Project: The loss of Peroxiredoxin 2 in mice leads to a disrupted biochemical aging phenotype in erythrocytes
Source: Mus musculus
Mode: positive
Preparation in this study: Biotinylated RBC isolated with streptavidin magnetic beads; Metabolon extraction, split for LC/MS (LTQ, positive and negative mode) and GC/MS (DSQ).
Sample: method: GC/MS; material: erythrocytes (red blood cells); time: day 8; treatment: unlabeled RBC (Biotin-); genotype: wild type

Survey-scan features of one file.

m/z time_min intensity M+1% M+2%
72.0 3.38 2.7e6 - -
56.1 3.38 7.7e5 - -
73.0 3.40 3.2e7 - -
70.1 3.40 2.1e7 8 -
144.1 3.40 1.3e7 13 5
159.1 3.40 8.8e6 13 3
75.0 3.40 7.5e6 8 -
116.1 3.40 5.9e6 13 4
102.1 3.40 4.4e6 - -
74.1 3.40 4.4e6 - -
158.2 3.40 3.5e6 - -
59.1 3.40 1.9e6 - -
143.2 3.40 1.2e6 - -
100.1 3.40 1.1e6 - -
68.1 3.40 1.0e6 - -
103.1 3.40 7.9e5 - -
157.2 3.40 6.5e5 - -
55.1 3.40 6.3e5 - -
61.1 3.40 5.6e5 - -
57.1 3.40 4.9e5 - -
60.1 3.40 4.8e5 - -
64.6 3.40 4.8e5 - -
69.1 3.40 3.2e6 - -
131.1 3.40 6.4e5 - -
142.1 3.40 5.0e5 - -
115.0 3.40 4.4e5 - -
54.1 3.40 3.5e5 - -
142.8 3.41 5.6e5 - -
129.8 3.43 3.6e6 - -
130.1 3.44 4.9e6 14 4
158.2 3.44 7.2e5 - -
59.1 3.44 6.5e5 10 -
172.1 3.48 6.5e5 - -
58.0 3.48 6.1e5 - -
174.1 3.49 2.6e7 15 7
100.0 3.49 1.9e7 10 5
73.0 3.49 1.7e7 8 -
59.1 3.49 6.2e6 8 4
86.1 3.49 3.4e6 13 6
130.1 3.49 2.2e6 - -
